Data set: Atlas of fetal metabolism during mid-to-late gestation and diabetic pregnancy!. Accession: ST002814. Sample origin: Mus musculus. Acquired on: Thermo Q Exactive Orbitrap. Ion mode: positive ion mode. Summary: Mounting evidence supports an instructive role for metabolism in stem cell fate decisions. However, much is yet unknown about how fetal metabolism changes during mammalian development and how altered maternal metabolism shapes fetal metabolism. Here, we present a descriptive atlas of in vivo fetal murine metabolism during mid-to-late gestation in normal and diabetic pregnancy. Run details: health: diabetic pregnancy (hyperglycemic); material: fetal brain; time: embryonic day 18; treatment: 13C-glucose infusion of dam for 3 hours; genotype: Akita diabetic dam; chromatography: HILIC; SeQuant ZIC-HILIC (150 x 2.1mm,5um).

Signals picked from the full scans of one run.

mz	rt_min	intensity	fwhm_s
429.0364	12.58	1.2e4	17
160.1330	12.58	9.8e3	68
128.1070	12.58	9.2e3	61
158.0923	12.63	2.2e5	27
276.1952	12.63	8.5e4	543
219.1083	12.63	7.6e4	23
212.0160	12.63	7.2e4	29
518.1712	12.63	6.8e4	17
178.1287	12.63	6.4e4	33
70.0651	12.63	6.1e4	20
212.0634	12.63	5.6e4	56
130.0975	12.63	3.7e4	30
407.0542	12.63	3.4e4	30
253.0958	12.63	3.0e4	27
388.0219	12.63	2.6e4	20
157.1084	12.63	2.3e4	23
621.5677	12.63	2.0e4	23
179.1318	12.63	1.8e4	17
540.1515	12.63	1.6e4	13
114.0552	12.63	1.0e4	107
118.1203	12.63	9.8e3	364
215.0159	12.63	9.5e3	151
423.1816	12.63	9.2e3	30
368.1950	12.63	8.3e3	14
147.1684	12.63	6.5e3	266
79.0218	12.69	1.2e5	20
123.0404	12.69	1.1e5	387
175.1490	12.69	1.0e5	20
175.0862	12.69	9.7e4	17
175.1026	12.69	9.3e4	24
175.1336	12.69	9.2e4	20
349.2297	12.69	7.9e4	20
212.0605	12.69	6.8e4	68
371.2118	12.69	3.7e4	17
621.3184	12.69	3.2e4	59
212.1368	12.69	2.8e4	33
212.1149	12.69	2.4e4	59
212.0739	12.69	2.3e4	73
198.0969	12.69	1.6e4	46
87.0788	12.69	1.3e4	24
224.1280	12.69	1.1e4	153
313.0747	12.69	9.3e3	20
175.1430	12.74	2.2e5	33
139.0178	12.74	1.3e5	221
219.0825	12.74	1.1e5	23
175.1361	12.74	8.2e4	30
238.1144	12.74	7.7e4	23
254.0920	12.74	4.0e4	30
175.0997	12.74	3.6e4	33
295.0771	12.74	3.0e4	20
213.0744	12.74	3.0e4	27
212.1183	12.74	2.1e4	62
179.0903	12.74	1.7e4	27
235.0560	12.74	1.7e4	20
317.0590	12.74	1.4e4	17
408.1876	12.74	1.2e4	20
173.1284	12.74	1.1e4	402
393.1933	12.74	1.0e4	13
218.1860	12.74	9.7e3	48
81.0176	12.74	9.2e3	626
257.1530	12.80	7.5e4	41
237.0806	12.80	3.4e4	27
259.0749	12.80	1.5e4	20
295.1186	12.80	9.8e3	17
317.0464	12.80	9.4e3	17
186.1121	12.80	9.1e3	123
82.0143	12.80	8.7e3	48
421.3210	12.80	7.9e3	201
180.1017	12.80	7.8e3	68
153.1273	12.80	7.5e3	260
171.1721	12.80	7.2e3	191
112.0508	12.80	7.0e3	229
231.0690	12.80	6.7e3	20
161.0920	12.80	6.5e3	187
275.0905	12.86	2.0e4	176
291.0680	12.86	1.6e4	186
125.0380	12.86	1.5e4	359
124.0412	12.86	1.5e4	320
330.0724	12.86	9.0e3	73
148.0966	12.86	7.4e3	266
73.0654	12.86	7.1e3	253
117.1024	12.86	7.1e3	246
828.0868	12.86	6.7e3	41
112.0759	12.86	5.8e3	73
356.0051	12.86	5.6e3	77
175.1458	12.91	1.4e5	20
223.9540	12.91	1.7e4	187
157.0284	12.91	9.9e3	265
177.9935	12.91	9.8e3	201
118.0525	12.91	9.0e3	91
158.0963	12.91	8.1e3	243
396.9136	12.91	8.1e3	173
169.0859	12.91	7.7e3	13
256.1748	12.91	7.5e3	236
370.2328	12.91	6.4e3	137
100.0397	12.91	6.1e3	205
188.1755	12.91	5.7e3	24
244.0330	12.91	5.2e3	59
570.9975	12.91	5.2e3	31
164.0667	12.97	1.8e5	223
139.0178	12.97	1.4e5	212
180.0442	12.97	4.2e4	234
203.0064	12.97	2.9e4	162
252.1628	12.97	2.4e4	23
165.0674	12.97	1.9e4	215
163.0327	12.97	1.9e4	208
391.9598	12.97	1.0e4	66
166.0976	12.97	8.1e3	62
354.0352	12.97	7.9e3	38
138.0661	12.97	7.2e3	215
198.1233	12.97	7.1e3	212
447.3458	12.97	7.0e3	246
167.1470	12.97	6.8e3	27
330.2016	12.97	6.7e3	84
200.1643	12.97	6.1e3	148
186.9117	12.97	5.5e3	56
212.1257	13.02	3.9e4	17
189.2046	13.02	2.7e4	14
218.9839	13.02	2.0e4	162
220.9249	13.02	1.7e4	148
621.1932	13.02	1.1e4	24
189.1230	13.02	9.9e3	38
221.0167	13.02	9.6e3	198
239.9320	13.02	8.4e3	201
233.0983	13.02	8.1e3	17
158.9218	13.02	7.9e3	145
137.9802	13.02	6.9e3	166
191.1276	13.02	6.6e3	59
189.1520	13.02	6.5e3	21
186.1236	13.02	6.0e3	222
83.0609	13.02	5.9e3	23
308.2174	13.02	4.6e3	28
190.1316	13.08	4.5e4	28
211.1165	13.08	2.9e4	24
400.2225	13.08	1.3e4	28
176.9614	13.08	1.0e4	126
313.9827	13.08	7.5e3	162
205.0042	13.08	6.9e3	38
332.0532	13.08	6.1e3	88
152.0704	13.08	6.0e3	169
210.0610	13.08	5.6e3	60
296.0508	13.08	5.2e3	42
150.0760	13.08	4.9e3	202
226.1796	13.08	4.8e3	35
142.9480	13.14	5.8e4	222
189.0655	13.14	3.3e4	27
189.1069	13.14	3.2e4	28
144.1130	13.14	2.7e4	28
189.2017	13.14	2.3e4	28
189.1609	13.14	2.1e4	31
217.9498	13.14	1.8e4	176
336.9142	13.14	7.9e3	17
104.0595	13.14	6.8e3	53
142.0518	13.14	6.0e3	156
212.1311	13.20	4.9e4	32
400.8865	13.20	7.7e3	70
118.0727	13.20	7.5e3	69
179.0103	13.20	5.5e3	198
189.1697	13.20	5.5e3	24
244.9328	13.20	5.3e3	192
147.0653	13.20	4.4e3	25
451.1186	13.25	5.4e4	21
473.1011	13.25	2.4e4	18
189.1040	13.25	1.9e4	28
290.0340	13.25	1.1e4	211
223.9858	13.25	7.1e3	173
183.1015	13.25	6.4e3	226
218.1384	13.25	5.8e3	215
270.1806	13.25	5.1e3	89
140.9590	13.25	4.5e3	82
100.0247	13.25	4.5e3	163
201.9726	13.31	1.3e4	155
180.0616	13.31	1.2e4	159
157.0800	13.31	6.6e3	113
250.1797	13.31	4.5e3	93
242.9990	13.37	1.1e4	162
142.9386	13.43	4.4e3	36
220.9191	13.43	4.1e3	25
340.0281	13.43	4.0e3	18
274.0565	13.49	1.6e4	205
179.0275	13.49	9.4e3	176
198.9430	13.49	7.7e3	141
240.9975	13.49	5.8e3	163
99.0557	13.49	4.9e3	199
118.0821	13.49	4.5e3	209
274.1756	13.49	4.2e3	78
197.0085	13.55	1.5e4	173
203.0525	13.55	1.2e4	195
195.9740	13.55	7.3e3	177
195.0050	13.55	5.3e3	160
274.2733	13.55	4.6e3	78
187.1076	13.55	3.7e3	29
213.1326	13.61	4.2e3	29
141.0508	13.67	4.1e4	245
212.0569	13.67	2.0e4	25
118.1001	13.67	7.9e3	73
104.0825	13.67	7.6e3	56
185.1536	13.67	3.9e3	167
212.0633	13.73	4.3e4	32
469.0199	13.73	5.6e3	28
194.0980	13.73	4.3e3	39
173.1363	13.73	4.2e3	46
246.2425	13.73	4.0e3	75
279.9142	13.79	3.6e4	29
284.8695	13.79	3.1e4	29
325.8955	13.79	8.3e3	25
360.9054	13.79	7.7e3	25
212.1213	13.79	7.2e3	47
300.8433	13.79	6.9e3	14
344.9279	13.79	4.8e3	14
257.9323	13.85	2.1e5	29
262.8877	13.85	6.4e4	25
274.9587	13.85	6.4e4	32
306.8515	13.85	9.0e3	25
124.0039	13.85	6.4e3	195
366.9097	13.85	5.9e3	18
320.9276	13.85	5.2e3	28
303.9021	13.85	4.7e3	25
342.2013	13.85	4.6e3	96
278.8613	13.91	6.5e3	18
621.5683	13.91	5.2e3	57
473.9750	13.91	5.1e3	18
495.8478	13.91	4.3e3	14
150.0266	13.97	3.7e3	57
386.8170	14.03	7.4e3	25
286.2007	14.03	4.3e3	142
337.8983	14.09	1.2e5	25
354.9248	14.09	8.6e4	25
342.8537	14.09	3.1e4	29
359.8802	14.09	3.0e4	29
364.8356	14.09	2.5e4	29
400.8955	14.09	1.1e4	22
405.8496	14.09	7.0e3	25
416.8718	14.09	6.6e3	18
212.0748	14.15	9.8e3	25
104.0990	14.15	8.7e3	197
432.8865	14.15	5.9e3	153
188.9576	14.20	4.2e3	100
268.1033	14.20	3.7e3	43
212.0158	14.27	3.8e4	54
274.9307	14.27	5.1e3	89
191.1276	14.27	4.7e3	103
187.1076	14.27	4.2e3	67
220.9192	14.27	4.1e3	39
177.0857	14.27	3.9e3	21
261.1205	14.32	2.9e4	223
290.9050	14.32	4.6e3	68
143.0702	14.32	4.0e3	39
87.0446	14.32	3.8e3	47
169.0857	14.38	4.7e3	139
193.0946	14.44	5.5e4	192
277.0944	14.44	8.0e3	185
249.1959	14.44	4.0e3	29
212.1304	14.50	4.0e4	36
373.9443	14.50	1.2e4	128
257.9669	14.50	6.8e3	171
400.8840	14.50	5.7e3	110
331.9435	14.50	4.7e3	107
375.9365	14.56	1.8e4	201
280.9832	14.56	8.6e3	173
497.8868	14.56	7.6e3	18
275.9776	14.56	7.1e3	157
439.8469	14.56	5.9e3	18
352.9707	14.56	5.3e3	89
226.1796	14.56	3.7e3	28
434.8911	14.62	1.9e4	25
417.8645	14.62	8.5e3	22
437.9242	14.62	6.8e3	156
621.1929	14.62	4.9e3	60
188.0917	14.62	4.2e3	110
212.0635	14.68	4.2e4	32
212.1174	14.68	8.6e3	103
201.1123	14.68	6.1e3	209
419.9143	14.68	6.0e3	118
545.9979	14.68	5.7e3	117
212.1275	14.74	4.9e4	50
256.9830	14.74	8.3e3	177
196.0393	14.74	4.9e3	152
136.0756	14.74	4.4e3	89
251.9777	14.80	1.8e4	171
370.9812	14.80	1.3e4	170
212.1205	14.80	8.2e3	57
453.9019	14.80	7.2e3	170
454.8686	14.80	5.6e3	174
325.9599	14.80	5.3e3	89
284.2942	14.80	4.7e3	93
118.0908	14.80	4.1e3	99
438.8392	14.80	4.0e3	14
274.9934	14.86	2.5e4	181
346.9811	14.86	2.4e4	156
143.0484	14.86	6.4e3	205
621.4433	14.86	6.1e3	32
313.9542	14.86	5.4e3	114
236.1121	14.86	4.4e3	46
199.0144	14.86	4.4e3	85
122.0064	14.92	4.3e4	219
233.9673	14.92	1.4e4	146
294.0246	14.92	5.7e3	92
155.9900	14.92	5.4e3	89
212.0526	14.98	1.2e4	170
212.1145	14.98	9.3e3	89
311.9442	14.98	7.1e3	173
375.9246	14.98	3.9e3	60
171.9927	15.04	6.3e3	53
352.9366	15.04	4.0e3	64
212.9854	15.04	3.7e3	35
173.0168	15.09	1.4e4	156
304.9362	15.09	7.4e3	181
104.0824	15.09	5.8e3	75
199.9797	15.09	5.7e3	131
198.0008	15.15	2.9e4	198
250.9937	15.15	2.8e4	142
452.8800	15.15	1.0e4	138
403.9370	15.15	7.8e3	156
216.0478	15.15	7.1e3	164
167.1065	15.15	5.7e3	229
710.2194	15.15	4.1e3	32
347.9807	15.15	3.8e3	60
277.9570	15.21	1.1e4	121
134.0448	15.21	5.3e3	159
203.9933	15.21	5.3e3	71
113.0712	15.21	4.0e3	125
197.0167	15.27	5.8e4	171
212.1309	15.27	3.9e4	46
212.1114	15.27	7.3e3	145
428.2744	15.27	4.1e3	57
196.1177	15.27	4.1e3	71
212.0603	15.33	5.2e4	64
174.0008	15.33	1.5e4	156
212.0811	15.33	1.4e4	94
378.8997	15.33	1.4e4	171
274.9434	15.33	1.4e4	149
96.9577	15.33	1.3e4	225
247.9824	15.33	8.4e3	156
118.0724	15.33	6.9e3	78
240.0477	15.33	6.0e3	146
104.0593	15.33	5.7e3	78
223.9797	15.33	5.1e3	113
171.0534	15.33	4.8e3	57
245.0195	15.33	4.7e3	82
335.9063	15.33	4.5e3	21
235.9773	15.33	4.4e3	35
281.9700	15.33	4.1e3	25
284.9875	15.33	4.1e3	93
137.9837	15.39	4.2e4	219
351.9366	15.39	2.7e4	174
239.9638	15.39	1.0e4	198
120.0237	15.39	1.0e4	176
178.9027	15.39	6.3e3	208
258.1561	15.39	5.2e3	71
337.9403	15.39	5.1e3	67
285.1994	15.39	3.8e3	25
212.1395	15.45	9.9e3	78
269.0039	15.45	8.3e3	139
260.9972	15.45	5.4e3	103
415.2103	15.45	4.5e3	42
380.1904	15.45	3.7e3	28
273.9595	15.51	4.1e4	142
212.0149	15.51	4.1e4	14
209.0687	15.51	3.6e4	185
116.0021	15.51	4.9e3	178
180.0026	15.51	4.5e3	53
202.0684	15.57	1.7e4	202
261.9455	15.57	6.7e3	188
156.0025	15.57	5.2e3	92
173.1363	15.57	3.9e3	117
374.9025	15.62	2.2e4	135
199.9958	15.62	1.1e4	138
356.0051	15.62	6.1e3	113
144.0429	15.62	5.8e3	124
536.8626	15.62	5.1e3	57
156.9905	15.62	4.6e3	28
538.8385	15.62	4.1e3	36
203.2229	15.62	3.7e3	49
297.9595	15.68	2.9e4	188
126.0526	15.68	1.9e4	88
300.9223	15.68	1.1e4	124
215.9732	15.68	9.0e3	106
359.9214	15.68	6.7e3	103
437.8981	15.68	5.9e3	88
102.0133	15.68	5.6e3	159
340.0281	15.68	4.7e3	128
158.1650	15.74	2.1e5	60
212.0906	15.74	6.8e4	56
212.0635	15.74	4.2e4	25
418.8923	15.74	2.0e4	124
335.1568	15.74	5.2e3	177
162.0704	15.80	8.2e3	236
252.0486	15.80	6.1e3	163
121.9732	15.80	5.6e3	181
330.2015	15.80	4.2e3	60
166.0496	15.80	3.7e3	25
212.1774	15.86	4.8e4	21
438.8393	15.86	7.2e3	67
178.9685	15.86	6.4e3	96
220.9191	15.86	5.5e3	78
189.1229	15.86	4.0e3	25
370.2328	15.86	4.0e3	57
95.0400	15.86	3.9e3	71
300.2008	15.86	3.6e3	25
